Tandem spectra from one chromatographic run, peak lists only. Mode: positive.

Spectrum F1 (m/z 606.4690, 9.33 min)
276.1754 100
336.1989 56
606.4666 49
235.1476 45
434.3084 33
603.5126 33
322.1850 29
603.4050 26
604.4969 25
501.3333 23
323.1830 23
152.9705 22
321.1548 21
258.1698 20
604.4275 20
119.0899 18
226.0867 18
273.1615 18
146.9769 18
363.2687 18
417.2268 18
221.2021 17
267.1778 17
126.1018 17
144.0931 16
153.9692 16
168.0771 16
219.1525 16
117.0956 16
208.1157 16
259.1637 16
277.1764 16
282.1092 16
365.2281 16
603.3417 16
78.8742 16

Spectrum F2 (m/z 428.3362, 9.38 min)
158.9724 100
96.0944 46
239.1759 42
108.0959 41
215.0846 41
113.0010 39
123.1193 39
344.2303 39
264.1769 38
135.0921 37
151.1591 37
307.1639 37
158.1163 36
248.7854 36
123.0296 35
137.0634 35
257.1139 35
291.1399 35
371.2944 35
286.2328 34
323.1625 34
361.2192 34
199.1100 33
303.2762 33
315.1761 33
386.7394 33
203.1211 32
311.3046 32
153.0567 31
362.3323 31
279.1949 30
386.3324 30
179.1137 30
217.1006 29
235.1330 28
251.1897 28

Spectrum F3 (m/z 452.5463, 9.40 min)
452.5455 100
229.2853 10
229.1196 7
151.1175 7
235.0994 7
321.2618 7
228.2766 6
242.2908 6
174.0015 6
413.2965 6
181.0529 6
235.1482 6
254.2908 6
281.1839 6
164.1292 6
364.3355 6
450.5234 6
111.1174 5
239.0836 5
307.1569 5
114.0954 5
420.7632 5
115.0969 5
293.1822 5
351.2043 5
450.3057 5
322.2722 5
365.2174 5
436.7663 5
450.3361 5
129.0989 5
357.2393 5
399.2831 5
109.1019 4
222.1327 4
393.2763 4

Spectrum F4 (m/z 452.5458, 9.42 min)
452.5451 100
228.2804 9
109.1072 7
450.5358 6
450.3036 5
325.9308 5
333.3062 5
321.2190 4
193.1339 4
125.1075 4
376.3202 4
410.2269 4
237.0352 4
353.1429 4
365.2745 4
383.3571 4
137.1053 4
199.2421 4
237.1167 4
114.0997 3
153.0666 3
192.1146 3
229.2883 3
281.0404 3
87.0462 3
137.0634 3
209.0932 3
393.2565 3
409.2196 3
211.1416 3
341.3302 3
405.2352 3
163.1540 3
256.0649 3
409.2559 3
421.2411 3

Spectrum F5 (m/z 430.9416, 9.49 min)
226.9641 100
158.9716 85
429.3529 71
429.2922 61
429.3892 32
362.3247 28
216.1368 24
122.0777 24
179.0711 24
164.0884 23
429.3231 23
428.2516 23
429.2475 23
153.0469 22
207.1177 21
139.1287 21
222.1564 20
363.2694 20
165.1687 20
370.8765 20
169.0979 19
428.3851 19
227.0034 19
295.1339 18
327.1897 18
424.4376 18
429.2166 18
98.9940 18
109.1019 18
335.1892 18
385.2808 18
429.2294 17
123.0826 17
256.0618 17
385.3198 17
415.2208 17

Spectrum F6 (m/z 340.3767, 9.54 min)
340.3772 100
263.2234 16
109.1040 15
254.2749 15
130.1254 14
135.1235 14
195.1057 14
183.0914 14
292.7451 14
95.0922 14
304.3205 14
97.0764 13
135.0875 13
303.0648 13
331.9884 13
191.1860 13
200.8862 12
216.1777 12
116.1137 11
159.1241 11
235.0994 11
338.3673 11
177.1029 10
298.3156 10
107.0884 10
182.1849 10
245.0853 10
261.2604 10
151.1175 10
179.1084 10
148.0842 9
139.1217 9
228.8726 9
299.3238 9
100.0802 8
108.0959 7

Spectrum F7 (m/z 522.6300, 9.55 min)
522.6273 100
250.1591 20
464.5556 17
520.4241 17
123.1237 16
297.1719 16
454.2593 15
278.1615 14
191.1180 12
519.4927 12
503.4084 10
520.4337 10
481.2725 10
412.4269 9
179.1963 9
236.1321 9
506.5925 9
493.2859 9
207.1893 9
391.2649 9
135.1245 8
139.1170 8
177.1029 8
111.0607 8
368.4196 8
97.1059 8
158.1013 8
383.4545 8
490.3462 8
152.0488 8
161.1416 8
250.2789 8
255.1199 8
279.1982 8
190.1306 8
294.1670 8

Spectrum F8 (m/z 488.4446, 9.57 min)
488.4478 100
485.4032 27
142.0931 18
123.0539 16
279.1649 15
384.3827 15
333.1681 14
282.1226 14
203.1551 14
233.1593 14
413.3208 14
312.1269 13
349.2934 13
377.6806 13
431.3588 13
432.3846 13
474.6898 13
149.1032 13
291.2418 13
375.2399 13
460.4741 13
471.4256 13
485.3476 13
237.1670 13
357.2543 13
207.1435 13
427.3531 13
349.1780 12
351.1073 12
401.3898 12
457.3656 12
111.0880 12
195.1140 12
371.1295 12
486.4237 12
338.2336 12

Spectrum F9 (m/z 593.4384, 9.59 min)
593.4372 100
591.4213 89
213.0865 21
481.3018 14
591.3264 14
479.2886 13
533.4116 13
531.4037 11
591.5060 11
269.1553 11
482.3154 11
211.0727 10
229.0894 9
252.8898 9
419.2649 9
195.0685 8
267.1277 8
532.3976 7
591.1035 6
177.0949 6
534.4265 6
531.4676 6
277.2262 6
442.1028 6
163.1083 5
263.1459 5
292.0576 5
421.2827 5
251.0963 5
341.0765 5
121.0638 5
212.1464 5
223.1335 5
247.2150 5
254.8878 5
305.1857 5

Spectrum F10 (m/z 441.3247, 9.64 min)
439.5320 100
438.5274 70
223.1097 19
441.3301 16
185.0925 14
192.2001 14
235.1116 14
95.0554 14
139.1217 13
255.1463 13
310.1678 13
441.3236 13
121.0704 13
215.2753 13
111.1258 12
149.1130 11
151.1151 11
342.2686 11
123.1223 11
113.0645 11
192.2249 11
433.2625 11
235.1818 10
249.1340 10
95.0942 10
371.1947 10
343.1898 10
423.5073 10
345.2134 9
184.8976 9
207.1922 9
245.0977 9
347.2467 9
350.1644 9
385.2964 9
415.2857 9

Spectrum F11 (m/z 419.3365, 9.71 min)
149.0339 100
329.2162 58
417.3793 54
417.3200 53
371.2599 46
417.2874 45
361.2874 34
417.3037 31
211.0983 30
140.0482 29
150.0331 29
167.0362 29
317.2183 29
161.0709 28
363.2535 28
153.0690 28
291.1705 28
370.2558 28
217.0859 27
258.1523 26
263.1750 26
301.1578 26
335.2495 26
351.1595 26
356.2843 26
359.2469 26
158.9710 26
215.7624 26
273.1879 25
331.3106 25
179.1164 24
349.2179 24
417.2084 24
291.2079 24
294.1533 24
364.2785 24

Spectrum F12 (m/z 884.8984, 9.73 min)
466.5623 100
467.5647 41
468.5687 11
175.1350 5
307.1674 4
441.3247 4
226.9627 4
422.1730 4
605.3969 4
605.4391 4
750.5856 4
310.9395 3
393.7580 3
200.8129 3
374.1842 3
405.2913 3
467.4194 3
693.4947 3
374.2843 3
575.4854 3
363.3218 3
108.0876 3
606.4110 3
576.9235 3
106.9566 3
127.1164 3
530.5366 3
321.1798 3
361.2495 3
362.9216 3
362.9539 3
601.5097 3
521.4342 3
231.1699 3
486.3918 3
545.4202 3

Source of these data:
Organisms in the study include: Acropora, Porites
MS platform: maXis
This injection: method: maXis qTOF positive mode; extract: 70% methanol; material: coral or algae tissue disc; transect sample: A; setting: Starbuck island
Project: Southern Line Islands Coral Interactions metabolome
